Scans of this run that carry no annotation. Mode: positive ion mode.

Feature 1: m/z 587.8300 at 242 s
{"productMz": [143.115,147.114,166.048,187.143,188.148,215.139,260.196,263.138,295.170,344.119,504.318,571.207,585.289,586.291],
 "RelativeIntensity": [0.060,0.132,0.317,1.000,0.109,0.290,0.060,0.053,0.087,0.087,0.054,0.054,0.318,0.140]}

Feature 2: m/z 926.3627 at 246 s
{"productMz": [335.228,337.247,462.265,463.269,464.262,478.267,480.276,481.281,482.279,498.285,499.294,500.295,597.249,922.004],
 "RelativeIntensity": [0.073,0.126,1.000,0.316,0.250,0.075,0.545,0.249,0.060,0.475,0.084,0.067,0.057,0.065]}

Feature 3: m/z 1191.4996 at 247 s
{"productMz": [462.268,480.277,481.279,498.286,499.297,500.310,516.295,517.305,1013.573,1031.576,1032.579,1111.548,1112.537,1191.498],
 "RelativeIntensity": [0.424,0.627,0.247,1.000,0.293,0.129,0.323,0.139,0.212,0.170,0.191,0.201,0.149,0.168]}

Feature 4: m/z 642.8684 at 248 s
{"productMz": [136.074,184.108,195.076,212.102,272.172,295.139,312.193,313.146,390.207,391.202,408.227,409.215,426.235,589.302],
 "RelativeIntensity": [0.278,0.391,0.313,1.000,0.217,0.859,0.192,0.405,0.207,0.253,0.647,0.376,0.276,0.214]}

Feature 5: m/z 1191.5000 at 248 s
{"productMz": [462.269,480.280,481.286,498.287,499.292,516.300,1013.577,1015.578,1031.569,1032.580,1093.553,1111.558,1112.550,1113.542],
 "RelativeIntensity": [0.241,0.457,0.273,1.000,0.369,0.296,0.138,0.124,0.183,0.135,0.118,0.261,0.168,0.134]}

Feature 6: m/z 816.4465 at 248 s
{"productMz": [136.074,169.134,197.127,229.153,293.110,294.110,296.194,392.174,425.276,426.279,462.271,480.275,489.235,588.309],
 "RelativeIntensity": [0.092,0.137,0.098,1.000,0.274,0.121,0.115,0.101,0.258,0.154,0.218,0.085,0.128,0.125]}

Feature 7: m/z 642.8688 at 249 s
{"productMz": [136.073,184.107,187.144,195.071,199.109,212.102,272.170,295.139,296.139,313.148,390.211,408.221,409.208,542.248],
 "RelativeIntensity": [0.396,0.315,0.307,0.371,0.352,0.842,0.262,1.000,0.276,0.682,0.399,0.844,0.544,0.315]}

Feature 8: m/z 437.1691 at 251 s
{"productMz": [131.090,263.088,284.090,306.050,319.046,349.073,363.070,366.083,367.097,378.098,379.105,420.149,421.145,437.172],
 "RelativeIntensity": [0.087,0.132,0.085,0.144,0.103,0.157,0.098,0.111,0.116,1.000,0.276,0.185,0.091,0.154]}

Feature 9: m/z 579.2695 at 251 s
{"productMz": [149.056,205.060,207.066,237.093,237.156,247.071,275.067,279.102,283.094,307.096,325.103,337.114,337.253,462.266],
 "RelativeIntensity": [0.163,0.094,0.136,0.102,0.426,0.186,0.238,0.130,0.447,1.000,0.344,0.090,0.130,0.108]}

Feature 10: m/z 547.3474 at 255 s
{"productMz": [110.073,120.082,130.085,136.074,156.076,160.109,178.089,178.121,199.175,257.144,291.203,292.169,292.209,319.196],
 "RelativeIntensity": [0.096,0.109,0.067,0.081,0.156,0.125,0.167,1.000,0.086,0.067,0.170,0.096,0.080,0.089]}

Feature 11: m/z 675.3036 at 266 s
{"productMz": [126.092,173.129,180.101,181.101,201.122,223.103,260.096,305.181,383.126,384.127,385.128,470.255,471.266,570.339],
 "RelativeIntensity": [0.035,0.047,0.905,0.075,0.094,0.033,0.033,0.049,1.000,0.222,0.035,0.112,0.043,0.042]}

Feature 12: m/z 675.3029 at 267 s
{"productMz": [157.063,173.125,177.050,180.102,181.102,245.093,305.179,325.129,383.123,384.130,385.121,423.141,470.266,670.370],
 "RelativeIntensity": [0.066,0.087,0.061,0.995,0.110,0.060,0.086,0.062,1.000,0.240,0.096,0.087,0.204,0.084]}

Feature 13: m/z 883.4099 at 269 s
{"productMz": [250.144,267.166,315.133,323.091,324.092,422.165,439.181,440.191,589.253,590.254,617.245,618.250,619.249,883.404],
 "RelativeIntensity": [0.060,0.056,0.111,0.365,0.122,0.052,0.266,0.063,0.121,0.088,1.000,0.314,0.082,0.086]}

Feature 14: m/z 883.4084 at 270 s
{"productMz": [250.144,251.149,323.091,324.092,437.167,439.185,493.202,589.252,590.258,615.225,616.227,617.247,618.244,619.263],
 "RelativeIntensity": [0.090,0.095,0.433,0.174,0.107,0.260,0.149,0.258,0.082,0.153,0.079,1.000,0.246,0.092]}

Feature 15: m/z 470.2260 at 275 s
{"productMz": [110.069,130.083,145.065,149.097,175.072,180.098,228.045,243.139,281.134,294.130,345.095,345.144,346.144,468.309],
 "RelativeIntensity": [0.104,0.047,0.042,0.077,0.043,0.069,0.057,0.048,0.051,0.042,0.086,1.000,0.208,0.042]}

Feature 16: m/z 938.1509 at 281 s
{"productMz": [147.076,148.075,229.090,260.159,342.171,344.184,373.247,426.236,455.262,460.269,461.277,526.293,573.358,725.399],
 "RelativeIntensity": [0.618,0.153,0.128,1.000,0.191,0.089,0.124,0.083,0.148,0.214,0.091,0.109,0.118,0.117]}

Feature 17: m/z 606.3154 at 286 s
{"productMz": [137.133,173.089,175.120,180.100,181.105,187.089,229.154,299.185,303.168,304.164,355.250,482.227,484.243,489.259],
 "RelativeIntensity": [0.127,0.075,0.166,0.739,0.142,0.080,0.093,0.090,1.000,0.106,0.081,0.350,0.396,0.082]}

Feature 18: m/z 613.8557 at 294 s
{"productMz": [116.071,180.102,217.078,232.137,245.076,246.078,246.119,316.111,345.217,359.198,387.189,429.194,528.259,529.263],
 "RelativeIntensity": [0.158,0.399,0.370,0.407,0.587,0.168,0.180,1.000,0.192,0.193,0.173,0.293,0.132,0.113]}

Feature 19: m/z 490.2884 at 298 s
{"productMz": [86.092,116.071,145.098,149.097,193.089,217.152,219.132,229.151,234.103,234.146,235.150,255.166,262.145,263.134],
 "RelativeIntensity": [0.064,0.176,0.036,0.101,0.047,0.044,0.038,0.057,0.049,1.000,0.158,0.045,0.080,0.038]}

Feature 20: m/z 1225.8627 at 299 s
{"productMz": [355.260,373.271,374.274,391.281,392.284,409.292,410.295,817.576,818.579,819.581],
 "RelativeIntensity": [0.086,0.266,0.071,0.240,0.063,0.135,0.036,1.000,0.514,0.147]}

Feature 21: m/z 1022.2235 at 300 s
{"productMz": [355.261,356.265,373.271,374.274,375.276,391.282,392.286,409.291,410.298,817.578,818.581,819.585],
 "RelativeIntensity": [0.361,0.097,1.000,0.259,0.034,0.589,0.158,0.227,0.054,0.525,0.325,0.084]}

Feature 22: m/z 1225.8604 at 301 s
{"productMz": [355.260,373.270,374.274,391.281,392.283,409.292,410.295,817.577,818.580,819.583],
 "RelativeIntensity": [0.085,0.325,0.084,0.234,0.067,0.115,0.031,1.000,0.521,0.142]}

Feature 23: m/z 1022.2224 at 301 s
{"productMz": [355.259,356.266,373.270,374.276,391.282,392.285,409.292,410.298,817.577,818.579,819.582],
 "RelativeIntensity": [0.331,0.089,1.000,0.230,0.525,0.144,0.216,0.049,0.404,0.213,0.054]}

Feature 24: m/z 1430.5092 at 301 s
{"productMz": [355.259,373.273,374.274,391.281,392.285,409.293,817.487,817.576,818.579,819.589,820.588,1225.866,1226.869],
 "RelativeIntensity": [0.055,0.145,0.056,0.068,0.030,0.056,0.039,1.000,0.512,0.146,0.033,0.058,0.068]}

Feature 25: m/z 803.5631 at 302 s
{"productMz": [159.112,323.233,324.241,341.245,342.249,355.259,356.270,359.193,359.256,360.261,361.254,373.273],
 "RelativeIntensity": [0.039,0.095,0.046,1.000,0.290,0.241,0.046,0.044,0.663,0.156,0.032,0.165]}

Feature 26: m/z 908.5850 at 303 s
{"productMz": [126.022,277.209,373.277,464.280,465.284,466.273,482.285,483.299,498.292,499.230,500.301,501.304],
 "RelativeIntensity": [0.048,0.046,0.045,1.000,0.306,0.096,0.349,0.117,0.031,0.031,0.380,0.173]}

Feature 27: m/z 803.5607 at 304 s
{"productMz": [323.239,337.254,341.245,342.246,343.258,355.261,356.269,359.254,360.257,361.201,361.263,373.270,374.268,395.294],
 "RelativeIntensity": [0.045,0.049,1.000,0.346,0.044,0.105,0.055,0.619,0.185,0.047,0.087,0.126,0.092,0.065]}

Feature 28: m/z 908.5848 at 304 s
{"productMz": [189.128,215.131,303.165,339.258,355.256,391.285,431.268,464.280,465.280,466.275,482.285,483.308,500.305,501.305],
 "RelativeIntensity": [0.051,0.042,0.038,0.039,0.073,0.041,0.051,1.000,0.327,0.140,0.351,0.065,0.319,0.112]}

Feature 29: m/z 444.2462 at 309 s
{"productMz": [94.066,122.060,138.090,139.092,140.106,149.096,207.147,228.046,233.156,235.142,251.171,252.176,279.168,444.247],
 "RelativeIntensity": [0.036,0.101,1.000,0.093,0.139,0.046,0.154,0.032,0.038,0.061,0.216,0.079,0.041,0.038]}

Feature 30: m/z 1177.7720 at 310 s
{"productMz": [279.229,280.234,355.257,373.274,374.275,391.283,392.288],
 "RelativeIntensity": [1.000,0.167,0.051,0.183,0.034,0.245,0.057]}

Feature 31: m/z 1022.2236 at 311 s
{"productMz": [355.261,373.271,374.275,391.282,392.285,393.287,817.579,818.583,819.586],
 "RelativeIntensity": [0.102,0.481,0.133,1.000,0.252,0.047,0.645,0.341,0.106]}

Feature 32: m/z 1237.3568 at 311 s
{"productMz": [373.273,374.269,391.281,392.281,426.318,427.313,431.271,432.295,817.578,818.579,819.581,839.551,840.560,841.558],
 "RelativeIntensity": [0.233,0.096,0.704,0.121,0.419,0.061,0.331,0.075,1.000,0.321,0.186,0.590,0.365,0.111]}

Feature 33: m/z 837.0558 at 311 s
{"productMz": [373.271,391.281,426.319,427.321,431.274,432.279,632.413],
 "RelativeIntensity": [0.090,0.106,0.141,0.040,1.000,0.198,0.033]}

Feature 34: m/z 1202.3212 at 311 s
{"productMz": [279.227,280.232,371.256,373.267,383.177,389.267,390.265,391.283,392.282,769.481,771.494,817.577,818.578,819.592],
 "RelativeIntensity": [1.000,0.168,0.098,0.429,0.167,0.289,0.118,0.584,0.376,0.210,0.122,0.715,0.348,0.149]}

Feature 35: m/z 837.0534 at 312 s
{"productMz": [355.260,373.271,391.280,392.286,426.317,429.262,431.272,432.276],
 "RelativeIntensity": [0.031,0.071,0.116,0.033,0.107,0.044,1.000,0.161]}

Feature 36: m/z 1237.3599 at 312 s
{"productMz": [371.260,373.268,391.278,392.285,395.275,426.310,431.270,817.573,818.582,819.592,839.563,840.447,840.564,841.552],
 "RelativeIntensity": [0.105,0.220,0.352,0.175,0.081,0.138,0.134,1.000,0.319,0.107,0.356,0.088,0.261,0.110]}

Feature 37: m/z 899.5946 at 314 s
{"productMz": [194.080,233.159,357.275,379.298,392.309,395.288,423.241,429.237,455.278,473.299,475.301,491.307,492.305,493.313],
 "RelativeIntensity": [0.076,0.081,0.092,0.087,0.077,0.125,0.081,0.094,0.108,0.479,0.083,1.000,0.214,0.097]}

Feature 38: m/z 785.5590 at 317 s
{"productMz": [177.053,279.228,344.259,361.283,362.287,379.293,380.295,381.297],
 "RelativeIntensity": [0.040,0.111,0.056,0.463,0.100,1.000,0.237,0.032]}

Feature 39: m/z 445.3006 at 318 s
{"productMz": [84.042,85.065,119.090,121.100,130.046,153.095,159.117,168.092,231.034,241.155,255.208,427.236,428.260,445.296],
 "RelativeIntensity": [0.078,0.077,0.139,0.164,0.110,0.183,0.119,0.099,0.079,0.078,0.095,0.177,0.162,1.000]}

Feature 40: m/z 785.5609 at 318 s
{"productMz": [279.230,290.204,344.253,361.283,362.286,363.292,379.228,379.294,380.295],
 "RelativeIntensity": [0.058,0.032,0.050,0.650,0.108,0.039,0.038,1.000,0.280]}

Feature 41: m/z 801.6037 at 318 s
{"productMz": [344.256,345.260,361.282,362.286,379.293,380.251,380.297,405.305,423.316,445.309],
 "RelativeIntensity": [0.045,0.046,0.628,0.154,1.000,0.037,0.249,0.034,0.040,0.037]}

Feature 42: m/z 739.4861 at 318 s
{"productMz": [120.078,245.188,273.180,290.206,343.270,345.254,351.209,361.283,362.287,365.321,379.293,380.297,405.200,447.245],
 "RelativeIntensity": [0.078,0.108,0.061,0.072,0.048,0.057,0.057,1.000,0.234,0.065,0.754,0.206,0.049,0.052]}

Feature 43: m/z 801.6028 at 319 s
{"productMz": [177.050,220.070,291.168,291.216,345.262,361.284,362.279,373.271,379.294,380.293,381.293,397.244,413.287,633.355],
 "RelativeIntensity": [0.037,0.058,0.036,0.042,0.041,0.561,0.184,0.041,1.000,0.247,0.060,0.042,0.039,0.039]}

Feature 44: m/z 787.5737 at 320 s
{"productMz": [177.056,279.232,361.282,362.290,379.293,380.294,381.296],
 "RelativeIntensity": [0.035,0.072,0.520,0.088,1.000,0.231,0.083]}

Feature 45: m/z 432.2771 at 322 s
{"productMz": [86.097,93.070,110.101,130.064,134.027,146.101,149.092,159.113,161.135,175.080,185.127,250.177,353.242,432.279],
 "RelativeIntensity": [0.250,0.401,0.247,0.181,0.296,0.230,0.203,0.208,0.276,0.237,0.213,0.176,0.200,1.000]}

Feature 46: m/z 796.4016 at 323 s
{"productMz": [353.243,355.260,356.267,371.256,373.270,374.275,375.276,389.265,390.267,391.283],
 "RelativeIntensity": [0.041,0.605,0.113,0.041,1.000,0.206,0.047,0.165,0.045,0.117]}

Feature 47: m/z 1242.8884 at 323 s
{"productMz": [355.263,373.271,374.277,391.285,426.318,427.322,431.273,817.575,818.578,819.586,834.603,835.607,836.607,839.554],
 "RelativeIntensity": [0.059,0.195,0.044,0.049,1.000,0.241,0.123,0.812,0.444,0.107,0.350,0.200,0.058,0.093]}

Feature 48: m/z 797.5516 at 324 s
{"productMz": [337.250,353.243,355.261,356.264,357.263,371.256,373.271,374.276,389.266,390.270],
 "RelativeIntensity": [0.061,0.057,1.000,0.237,0.031,0.034,0.537,0.127,0.125,0.040]}

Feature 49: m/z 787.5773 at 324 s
{"productMz": [279.230,301.210,319.222,344.261,355.259,361.282,362.285,373.266,374.284,379.233,379.293,380.297,381.297,426.319],
 "RelativeIntensity": [0.054,0.115,0.045,0.052,0.162,0.421,0.102,0.075,0.037,0.103,1.000,0.328,0.088,0.037]}

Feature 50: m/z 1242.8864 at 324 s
{"productMz": [355.259,373.271,374.278,426.319,427.325,428.243,431.278,817.577,818.582,819.581,834.606,835.609,836.612,839.566],
 "RelativeIntensity": [0.045,0.189,0.059,1.000,0.231,0.067,0.077,0.806,0.402,0.118,0.409,0.202,0.067,0.080]}

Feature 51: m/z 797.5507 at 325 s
{"productMz": [337.254,353.239,355.259,356.262,371.252,373.269,374.274,389.262,390.266],
 "RelativeIntensity": [0.057,0.067,1.000,0.256,0.056,0.542,0.129,0.116,0.034]}

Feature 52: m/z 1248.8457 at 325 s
{"productMz": [373.275,426.322,427.321,428.245,428.331,431.278,432.278,817.585,818.579,819.585,836.607,839.558,840.559,841.559],
 "RelativeIntensity": [0.177,0.463,0.342,0.351,0.267,0.672,0.243,0.170,0.289,0.261,0.210,1.000,0.464,0.271]}

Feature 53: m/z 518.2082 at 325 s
{"productMz": [136.075,162.111,163.109,164.065,172.116,183.110,188.067,217.135,230.060,370.132,393.124,394.128,395.125,516.334],
 "RelativeIntensity": [0.089,0.048,0.044,0.108,0.043,0.047,0.055,0.043,0.063,0.050,1.000,0.322,0.110,0.071]}

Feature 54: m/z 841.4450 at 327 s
{"productMz": [46.952,177.050,177.113,229.150,359.321,360.179,361.198,373.271,378.198,431.276,432.278,449.282,491.277,839.567],
 "RelativeIntensity": [0.080,0.081,0.083,0.078,0.082,0.081,0.106,0.210,0.410,1.000,0.280,0.087,0.118,0.163]}

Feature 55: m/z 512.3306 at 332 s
{"productMz": [86.099,104.108,149.097,159.120,173.098,178.032,184.072,193.134,194.087,271.179,311.203,311.259,370.236,497.273],
 "RelativeIntensity": [0.064,0.143,0.067,0.068,0.102,0.059,1.000,0.062,0.068,0.070,0.066,0.057,0.119,0.068]}

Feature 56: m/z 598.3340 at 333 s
{"productMz": [124.075,146.058,162.055,180.100,181.104,182.107,208.056,303.170,304.169,305.175,344.167,345.167],
 "RelativeIntensity": [0.037,0.054,0.121,1.000,0.330,0.118,0.068,0.149,0.120,0.082,0.033,0.039]}

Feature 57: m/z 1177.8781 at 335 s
{"productMz": [357.276,358.279,359.285,375.285,376.291,785.589],
 "RelativeIntensity": [1.000,0.229,0.035,0.243,0.066,0.035]}

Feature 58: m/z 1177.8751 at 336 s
{"productMz": [357.275,358.279,359.279,375.289,376.292,785.594,786.589],
 "RelativeIntensity": [1.000,0.284,0.037,0.207,0.049,0.050,0.032]}

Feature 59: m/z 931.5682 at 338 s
{"productMz": [313.151,314.153,315.160,325.151,381.308,615.230,615.311,616.317,617.324,618.322,619.337],
 "RelativeIntensity": [0.203,0.063,0.058,0.142,0.051,0.065,1.000,0.356,0.455,0.120,0.047]}

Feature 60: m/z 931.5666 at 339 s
{"productMz": [243.141,303.166,313.148,315.161,325.151,544.354,615.311,616.309,617.268,617.328,618.330,619.336,619.364,620.316],
 "RelativeIntensity": [0.049,0.058,0.214,0.049,0.281,0.059,1.000,0.321,0.066,0.510,0.239,0.073,0.073,0.062]}

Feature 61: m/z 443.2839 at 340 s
{"productMz": [107.088,133.101,135.079,145.109,147.118,149.093,152.114,186.144,187.147,189.125,225.118,235.101,282.893,443.284],
 "RelativeIntensity": [0.056,0.060,0.094,0.056,0.043,0.050,0.057,0.042,0.042,0.114,0.041,0.039,0.040,1.000]}

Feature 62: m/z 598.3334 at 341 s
{"productMz": [146.061,162.054,163.056,180.101,181.104,188.065,190.049,191.051,208.058,209.063,303.169,337.247,355.259,457.253],
 "RelativeIntensity": [0.071,1.000,0.117,0.891,0.152,0.043,0.409,0.064,0.411,0.042,0.066,0.035,0.037,0.067]}

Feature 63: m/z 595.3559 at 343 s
{"productMz": [146.058,162.053,163.059,180.100,181.102,188.071,190.047,205.097,208.058,303.166,337.247,343.163,344.168,457.248],
 "RelativeIntensity": [0.059,0.821,0.055,1.000,0.103,0.117,0.344,0.038,0.298,0.135,0.065,0.068,0.046,0.060]}

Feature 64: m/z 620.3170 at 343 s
{"productMz": [230.040,290.925,331.947,393.966,413.973,415.969,455.984,457.986,475.994,477.987,540.000,541.010,558.018,620.317],
 "RelativeIntensity": [0.531,0.106,0.243,0.415,0.124,0.159,0.147,0.122,0.256,0.485,1.000,0.148,0.613,0.201]}

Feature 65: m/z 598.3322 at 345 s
{"productMz": [162.054,163.057,180.102,190.048,191.051,208.059,209.062,355.259],
 "RelativeIntensity": [1.000,0.112,0.054,0.439,0.071,0.402,0.050,0.097]}

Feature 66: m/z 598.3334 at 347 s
{"productMz": [162.054,163.057,175.111,177.054,180.099,190.048,191.051,208.058,209.066,213.164,217.134,303.162,355.229,355.256],
 "RelativeIntensity": [1.000,0.091,0.046,0.032,0.077,0.547,0.111,0.823,0.090,0.043,0.035,0.035,0.034,0.063]}

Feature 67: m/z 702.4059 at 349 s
{"productMz": [147.112,249.101,287.171,295.232,297.245,333.178,334.180,337.232,402.207,429.264,474.270,487.237,587.353,588.357],
 "RelativeIntensity": [0.090,0.081,0.143,0.098,0.077,1.000,0.284,0.090,0.079,0.088,0.098,0.076,0.100,0.093]}

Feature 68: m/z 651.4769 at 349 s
{"productMz": [110.067,119.087,136.072,177.054,227.173,228.053,279.226,335.217,336.220,337.233,338.229,339.237,431.279,483.239],
 "RelativeIntensity": [0.043,0.046,0.076,0.063,0.046,0.034,0.034,0.404,0.143,1.000,0.134,0.082,0.042,0.037]}

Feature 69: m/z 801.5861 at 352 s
{"productMz": [309.252,337.249,355.260,357.276,373.271,374.275,391.282,392.285,413.263,414.267],
 "RelativeIntensity": [0.033,0.035,0.096,0.057,0.216,0.060,0.262,0.112,1.000,0.167]}

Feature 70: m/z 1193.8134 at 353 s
{"productMz": [373.262,391.280,413.264,414.204,414.269,415.266,759.934,781.392,803.538,804.540,1006.590],
 "RelativeIntensity": [0.037,0.066,1.000,0.035,0.244,0.076,0.032,0.030,0.348,0.227,0.036]}

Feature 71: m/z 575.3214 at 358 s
{"productMz": [101.070,124.110,158.097,172.117,206.093,229.148,271.178,272.186,273.182,299.173,300.180,319.177,347.169,412.254],
 "RelativeIntensity": [0.038,0.096,0.056,0.109,0.058,0.053,1.000,0.149,0.045,0.239,0.057,0.163,0.042,0.077]}

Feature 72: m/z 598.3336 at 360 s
{"productMz": [146.057,162.054,163.057,190.049,191.051,208.059,209.061,245.152,355.260,356.264],
 "RelativeIntensity": [0.048,1.000,0.100,0.569,0.085,0.922,0.101,0.049,0.407,0.075]}

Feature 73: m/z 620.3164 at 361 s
{"productMz": [230.041,329.961,331.952,351.959,393.973,413.265,413.971,415.970,455.986,475.989,477.988,540.005,558.016,620.317],
 "RelativeIntensity": [1.000,0.077,0.082,0.091,0.155,0.175,0.100,0.094,0.106,0.132,0.208,0.394,0.200,0.289]}

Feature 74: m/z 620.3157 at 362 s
{"productMz": [208.057,230.040,231.050,393.970,413.263,413.976,414.261,415.974,455.986,475.986,477.988,540.004,558.019,620.320],
 "RelativeIntensity": [0.051,1.000,0.146,0.085,0.193,0.083,0.100,0.107,0.114,0.058,0.179,0.433,0.122,0.492]}

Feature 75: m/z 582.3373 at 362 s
{"productMz": [146.059,147.061,151.077,162.054,174.055,175.133,190.047,192.065,193.061,205.095,208.059,223.148,355.256,356.255],
 "RelativeIntensity": [1.000,0.124,0.102,0.539,0.495,0.095,0.591,0.560,0.171,0.087,0.253,0.087,0.258,0.096]}

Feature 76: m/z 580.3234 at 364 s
{"productMz": [146.058,147.064,159.116,162.054,174.055,190.051,192.063,193.068,193.122,205.097,208.060,241.195,355.260,356.264],
 "RelativeIntensity": [1.000,0.070,0.078,0.395,0.429,0.198,0.615,0.070,0.047,0.054,0.222,0.053,0.289,0.112]}

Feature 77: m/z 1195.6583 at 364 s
{"productMz": [208.059,209.060,210.056,355.262,356.263,373.273,493.264,562.302,572.318,580.328,598.335,599.277,599.356,659.364],
 "RelativeIntensity": [1.000,0.128,0.037,0.125,0.038,0.055,0.039,0.045,0.037,0.099,0.198,0.039,0.042,0.039]}

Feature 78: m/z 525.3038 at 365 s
{"productMz": [116.070,128.061,161.098,163.144,184.074,185.074,215.180,231.177,255.215,269.161,270.158,297.159,488.315,489.338],
 "RelativeIntensity": [0.062,0.043,0.046,0.044,1.000,0.065,0.057,0.052,0.047,0.319,0.084,0.100,0.053,0.063]}

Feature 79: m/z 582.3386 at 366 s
{"productMz": [110.069,146.060,147.061,162.055,174.054,175.060,175.142,190.051,192.066,193.066,208.060,225.161,355.271,356.269],
 "RelativeIntensity": [0.051,1.000,0.166,0.372,0.374,0.047,0.043,0.096,0.296,0.082,0.205,0.043,0.052,0.055]}

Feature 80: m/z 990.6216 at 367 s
{"productMz": [162.055,208.059,209.062,244.128,263.120,337.261,355.267,392.214,429.250,468.303,562.321,580.314,599.298,903.951],
 "RelativeIntensity": [0.075,1.000,0.181,0.060,0.035,0.064,0.105,0.044,0.032,0.050,0.042,0.041,0.039,0.032]}

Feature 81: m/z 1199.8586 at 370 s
{"productMz": [410.323,415.277,416.281,417.283,433.288,807.567,808.571,809.574],
 "RelativeIntensity": [0.042,0.976,0.251,0.038,0.098,1.000,0.498,0.139]}

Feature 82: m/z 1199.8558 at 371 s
{"productMz": [357.277,410.321,415.278,416.281,417.283,433.288,807.566,808.570,809.574],
 "RelativeIntensity": [0.030,0.036,1.000,0.262,0.039,0.097,0.824,0.457,0.113]}

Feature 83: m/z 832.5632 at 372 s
{"productMz": [268.258,299.256,300.259,379.221,422.265,423.268,438.355,440.274,441.278,442.275],
 "RelativeIntensity": [0.034,0.733,0.155,0.050,0.228,0.067,0.049,1.000,0.234,0.033]}

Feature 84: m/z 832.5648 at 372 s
{"productMz": [216.062,268.264,299.255,300.260,379.223,422.262,423.267,438.353,440.273,441.275,442.283],
 "RelativeIntensity": [0.048,0.048,0.851,0.141,0.066,0.273,0.048,0.038,1.000,0.243,0.040]}

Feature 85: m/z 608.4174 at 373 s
{"productMz": [189.160,215.175,217.188,263.193,322.250,339.261,357.220,357.275,358.277,403.255,412.277,449.252,467.259,608.416],
 "RelativeIntensity": [0.049,0.041,0.033,0.037,0.042,0.045,0.058,1.000,0.206,0.044,0.052,0.124,0.041,0.057]}

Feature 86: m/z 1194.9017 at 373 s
{"productMz": [357.277,358.279,375.285,408.310,410.324,411.326,413.264,415.279,416.282,433.289,785.587,786.594,807.571,808.573],
 "RelativeIntensity": [0.184,0.053,0.105,0.047,0.405,0.125,0.134,1.000,0.066,0.080,0.252,0.124,0.533,0.068]}

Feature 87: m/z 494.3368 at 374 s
{"productMz": [85.029,104.105,123.045,125.000,144.098,184.072,185.075,333.237,334.241,435.266,494.342],
 "RelativeIntensity": [0.036,0.122,0.134,0.041,0.034,1.000,0.077,0.100,0.055,0.039,0.141]}

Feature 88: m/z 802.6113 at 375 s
{"productMz": [337.248,339.264,355.260,357.276,358.278,359.282,373.271,375.287,408.307,409.312,410.323,413.262,414.270,415.278],
 "RelativeIntensity": [0.049,0.090,0.090,1.000,0.325,0.048,0.111,0.104,0.140,0.051,0.133,0.517,0.097,0.326]}

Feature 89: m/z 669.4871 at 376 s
{"productMz": [95.061,177.160,208.131,233.149,245.143,293.198,339.261,357.273,478.249,488.269,622.045,640.452,667.466,669.489],
 "RelativeIntensity": [0.074,0.057,0.067,0.084,0.057,0.065,0.068,0.072,0.058,0.062,0.108,0.057,0.116,1.000]}

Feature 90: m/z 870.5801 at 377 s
{"productMz": [184.071,277.211,279.235,337.272,338.272,339.274,357.280,358.287,458.310,478.292,479.302,481.287,481.359,501.344],
 "RelativeIntensity": [0.046,0.056,0.054,1.000,0.283,0.055,0.332,0.045,0.056,0.134,0.049,0.079,0.060,0.048]}

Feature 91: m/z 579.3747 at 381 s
{"productMz": [146.059,147.061,174.054,188.070,189.073,192.064,193.067,199.147,205.097,321.253,337.251,339.263,355.260,356.260],
 "RelativeIntensity": [1.000,0.035,0.488,0.133,0.037,0.693,0.042,0.049,0.113,0.039,0.054,0.037,0.499,0.050]}

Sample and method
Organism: Mus musculus
Acquired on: maXis
Preparation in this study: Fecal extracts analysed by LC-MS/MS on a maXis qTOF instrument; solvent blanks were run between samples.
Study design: Mouse fecal samples were collected longitudinally before and after antibiotic treatment, with mice gavaged with different bile acids. The design follows each mouse over time: pre-antibiotic, during treatment, and recovery.
Material: feces
Time: before antibiotics
Method: maXis qTOF, LC-MS/MS
Treatment: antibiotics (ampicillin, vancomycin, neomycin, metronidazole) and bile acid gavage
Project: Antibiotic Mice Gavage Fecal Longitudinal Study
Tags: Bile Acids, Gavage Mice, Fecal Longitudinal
